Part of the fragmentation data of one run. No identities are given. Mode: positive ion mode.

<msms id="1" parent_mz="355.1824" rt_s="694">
<mzs>128.9585 146.9835 165.0300 179.0458 237.0504 251.0651 255.0634 257.0832 265.0774 269.0736 333.1413 334.1382 335.1570 336.1570 337.1718 351.1500 353.1666 355.1823</mzs>
<intensities>14 19 15 30 16 25 15 11 13 17 32 12 100 18 57 23 36 86</intensities>
</msms>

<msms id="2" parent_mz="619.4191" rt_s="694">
<mzs>238.0574 252.0727 333.1437 335.1574 336.1643 337.1721 338.1740 339.1769 353.1762 354.1826 355.1824 356.1849 357.1857 393.9578 475.9781 477.9750 539.9893 557.9976</mzs>
<intensities>4 3 3 23 7 80 16 2 6 4 100 21 3 3 3 4 11 4</intensities>
</msms>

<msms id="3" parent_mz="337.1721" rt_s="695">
<mzs>126.9795 134.9852 140.9936 144.9906 146.9826 151.0160 155.0091 164.9931 165.0294 170.9919 179.0440 239.0637 251.0638 269.0755 283.0998 333.1381 335.1554 337.1695</mzs>
<intensities>25 23 20 15 25 25 15 15 26 15 20 22 19 17 16 30 100 33</intensities>
</msms>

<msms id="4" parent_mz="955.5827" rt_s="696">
<mzs>159.0908 171.1289 203.0203 204.0817 335.1519 337.1689 339.1668 353.1658 355.1830 356.1805 358.2621 406.1492 525.1671 535.1791 675.3290 734.3256 953.5861 955.5823</mzs>
<intensities>2 1 1 2 2 3 1 1 5 2 1 1 2 1 2 1 15 100</intensities>
</msms>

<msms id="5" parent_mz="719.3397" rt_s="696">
<mzs>184.0665 203.0133 238.0550 335.1544 336.1621 337.1717 338.1739 353.1711 354.1782 355.1808 356.1839 387.1839 409.0978 427.1068 445.1183 675.3430 717.3403 719.3395</mzs>
<intensities>3 2 2 5 4 13 5 3 3 25 6 3 2 3 8 3 15 100</intensities>
</msms>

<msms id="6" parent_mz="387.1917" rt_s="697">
<mzs>115.9578 134.9862 146.9844 151.0176 152.9957 155.0022 163.0160 164.9928 175.0170 186.9996 189.0330 199.0172 209.0211 235.0378 239.0525 383.1634 385.1783 387.1922</mzs>
<intensities>23 21 36 21 28 22 22 36 25 34 24 27 24 30 21 27 34 100</intensities>
</msms>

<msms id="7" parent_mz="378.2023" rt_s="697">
<mzs>140.9967 146.9862 151.0171 165.0328 179.0483 185.0078 193.0641 199.0223 237.0527 333.1462 335.1612 336.1650 337.1764 338.1779 351.1566 353.1734 355.1868 356.1898</mzs>
<intensities>8 8 8 11 10 13 7 8 8 25 92 13 71 14 9 29 100 16</intensities>
</msms>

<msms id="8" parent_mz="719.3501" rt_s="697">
<mzs>184.0683 333.1505 335.1605 336.1645 337.1756 338.1786 353.1750 355.1863 356.1879 385.1813 387.1904 388.1931 425.0976 426.0998 427.1112 445.1256 717.3495 719.3502</mzs>
<intensities>6 4 7 5 19 5 9 28 11 4 35 9 4 3 4 8 17 100</intensities>
</msms>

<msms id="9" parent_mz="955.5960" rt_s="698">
<mzs>185.0906 188.0991 241.0798 347.1695 353.1909 355.1831 361.9303 379.1512 387.1949 469.2592 660.2950 677.2529 678.1481 724.1599 788.9778 799.5768 953.6176 955.6014</mzs>
<intensities>15 23 13 19 21 20 15 13 17 13 16 13 15 15 20 14 17 100</intensities>
</msms>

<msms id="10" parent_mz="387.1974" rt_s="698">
<mzs>146.9876 149.0040 150.9815 152.9969 155.0156 163.0194 164.9981 165.0342 166.0032 172.9883 189.0347 192.0220 201.0361 209.0237 213.0342 383.1635 385.1820 387.1963</mzs>
<intensities>21 20 15 18 14 13 36 14 14 14 24 13 21 16 27 17 32 100</intensities>
</msms>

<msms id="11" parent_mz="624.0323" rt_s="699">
<mzs>393.9686 413.9753 415.9708 455.9854 475.9924 477.9882 540.0043 558.0150 622.0287 624.0314</mzs>
<intensities>3 2 2 3 4 5 11 4 100 2</intensities>
</msms>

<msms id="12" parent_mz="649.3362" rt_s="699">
<mzs>126.0549 138.0523 144.0637 145.0511 186.0769 197.9827 204.0826 258.0039 264.2693 265.2707 310.1540 311.1621 318.0267 329.1772 347.1847 355.1929 379.0368 387.1942</mzs>
<intensities>24 34 40 24 45 27 32 42 100 31 23 38 29 35 25 76 38 27</intensities>
</msms>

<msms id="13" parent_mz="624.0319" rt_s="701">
<mzs>393.9701 413.9753 455.9860 475.9925 477.9878 540.0047 558.0154 622.0290 624.0319</mzs>
<intensities>3 3 3 3 5 13 5 100 3</intensities>
</msms>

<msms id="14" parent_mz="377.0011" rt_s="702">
<mzs>115.9591 140.9971 172.9854 179.0520 269.0818 271.0999 285.1240 331.1355 333.1515 335.1672 336.1686 337.1818 338.1825 351.1603 353.1756 354.1931 355.1914 356.1946</mzs>
<intensities>26 17 23 17 13 14 16 14 35 100 19 94 20 16 39 15 89 39</intensities>
</msms>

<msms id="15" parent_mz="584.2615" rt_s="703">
<mzs>178.9097 224.1024 227.1168 269.1100 271.1401 285.1252 286.1291 287.1329 288.1383 299.1384 300.1419 337.1845 345.8041 350.8956 430.1099 439.4623 558.0066 584.2603</mzs>
<intensities>3 3 3 5 5 4 18 6 3 100 23 3 2 2 3 3 4 4</intensities>
</msms>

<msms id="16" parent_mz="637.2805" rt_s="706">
<mzs>141.0634 147.1103 227.0399 239.0374 283.0996 337.0110 338.0132 393.0714 394.0739 413.0349 469.0991 470.1003 525.1589 526.1606 581.2201 582.2238 583.2248 637.2804</mzs>
<intensities>4 13 4 7 4 40 8 46 8 3 10 3 47 15 100 35 9 34</intensities>
</msms>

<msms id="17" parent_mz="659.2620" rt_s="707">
<mzs>125.9707 149.9415 183.1126 204.0855 236.1285 264.8648 310.1488 318.7750 340.8654 347.1789 359.1924 363.7864 379.7900 381.7876 386.9002 501.8137 541.8597 659.2599</mzs>
<intensities>5 6 5 5 5 5 5 6 4 4 4 4 5 6 5 5 4 100</intensities>
</msms>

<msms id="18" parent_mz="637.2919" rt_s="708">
<mzs>141.0663 147.1138 161.1260 239.0413 337.0163 338.0192 343.1884 364.1940 393.0771 394.0796 469.1099 470.1062 525.1682 526.1709 581.2306 582.2338 583.2278 637.2903</mzs>
<intensities>8 17 7 5 46 8 4 4 49 7 9 5 48 10 100 28 6 48</intensities>
</msms>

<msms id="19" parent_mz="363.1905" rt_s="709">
<mzs>165.0341 189.0038 237.0464 239.0448 250.9272 251.0673 253.0613 257.0792 281.1155 297.1071 299.1237 301.1385 309.1256 357.1399 359.1577 360.1631 361.1740 363.1902</mzs>
<intensities>22 31 17 16 17 19 17 25 19 22 21 23 29 21 39 29 54 100</intensities>
</msms>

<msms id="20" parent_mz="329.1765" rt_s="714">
<mzs>156.8670 162.8759 172.8616 180.8879 188.8728 190.8717 200.8660 201.8635 202.8715 208.8815 218.8667 219.8748 226.8929 236.8761 246.8642 254.8870 264.8727 282.8835</mzs>
<intensities>12 10 54 9 18 100 30 12 24 66 20 9 58 31 28 11 19 31</intensities>
</msms>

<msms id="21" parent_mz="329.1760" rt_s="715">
<mzs>156.8683 170.8672 172.8613 180.8869 189.8747 190.8709 200.8669 201.8650 202.8716 208.8821 218.8673 226.8932 228.8791 236.8753 246.8620 254.8879 264.8729 282.8830</mzs>
<intensities>15 15 77 29 13 100 40 18 58 83 28 69 13 29 54 32 37 17</intensities>
</msms>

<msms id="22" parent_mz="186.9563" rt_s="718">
<mzs>97.9673 98.9607 100.9317 100.9573 101.9645 107.0575 113.9602 116.9711 117.9767 118.9433 118.9669 120.9674 125.9595 126.9658 128.9395 128.9649 141.9563 145.9279</mzs>
<intensities>21 58 28 15 21 12 17 100 12 13 70 20 12 35 23 20 26 15</intensities>
</msms>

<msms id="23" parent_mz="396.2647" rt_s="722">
<mzs>170.9946 184.9866 220.8642 229.1582 230.1614 238.8711 254.8899 256.8828 283.1323 310.1561 323.1993 325.1784 329.1775 330.1801 339.1935 379.2608 380.2649 381.2385</mzs>
<intensities>12 12 31 100 28 24 13 26 34 18 22 13 16 22 25 72 23 17</intensities>
</msms>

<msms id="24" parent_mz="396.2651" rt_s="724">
<mzs>115.9588 174.9891 176.8721 189.0057 220.8630 228.8878 229.1585 238.8712 256.8840 307.1314 312.1703 323.1981 327.1589 328.1648 330.1761 348.1917 379.2613 380.2633</mzs>
<intensities>26 21 23 20 40 23 100 31 35 22 36 30 19 27 24 20 68 34</intensities>
</msms>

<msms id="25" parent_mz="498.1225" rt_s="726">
<mzs>192.9842 218.8688 251.8268 270.0819 272.8592 282.8761 292.8067 310.8169 327.1653 332.9964 341.3033 341.9793 379.8732 395.2355 419.1115 471.7064 475.1089 493.1035</mzs>
<intensities>100 79 73 79 81 100 91 78 100 76 80 86 87 78 81 74 88 82</intensities>
</msms>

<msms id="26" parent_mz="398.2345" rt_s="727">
<mzs>97.9671 113.9625 115.9584 116.9714 117.9598 126.9675 133.9693 220.8624 229.1577 238.8720 245.9365 247.9339 256.8845 285.9520 311.9481 373.9616 379.2626 393.9737</mzs>
<intensities>16 13 100 13 14 12 22 34 14 28 18 16 37 14 16 12 14 28</intensities>
</msms>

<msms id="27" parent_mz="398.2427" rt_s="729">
<mzs>113.9649 115.9619 117.9598 126.0000 133.9712 210.8836 220.8666 238.8795 247.9390 256.8907 289.9494 311.9584 337.1900 339.2058 353.9636 373.9725 375.2328 393.9747</mzs>
<intensities>18 100 11 16 17 17 41 27 15 14 16 17 17 21 17 17 15 16</intensities>
</msms>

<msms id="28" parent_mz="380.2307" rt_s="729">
<mzs>115.9615 165.0424 179.0537 201.0334 243.9454 271.1036 305.1445 331.9572 333.1616 335.1741 337.1887 338.2118 339.2036 353.1823 355.1975 357.2145 375.2253 376.2256</mzs>
<intensities>22 31 43 21 20 40 22 22 24 79 56 21 47 53 100 69 57 22</intensities>
</msms>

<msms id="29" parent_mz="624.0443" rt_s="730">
<mzs>331.9592 393.9762 413.9832 415.9783 455.9956 476.0017 477.9974 540.0162 541.0181 558.0261 622.0416 624.0448</mzs>
<intensities>2 3 2 3 2 3 5 12 2 4 100 3</intensities>
</msms>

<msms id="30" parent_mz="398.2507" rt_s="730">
<mzs>113.9675 115.9648 131.9786 133.9759 185.0170 247.9437 256.8910 311.9597 331.9669 335.1797 337.1969 339.2116 353.9743 355.2014 357.2230 373.9814 375.2334 393.9836</mzs>
<intensities>20 100 32 45 26 21 21 31 28 20 40 60 19 67 72 38 23 41</intensities>
</msms>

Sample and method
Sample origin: Homo sapiens
Instrument: maXis
Method: aqueous extract, maXis
Material: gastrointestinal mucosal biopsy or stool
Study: Human dataset
Repository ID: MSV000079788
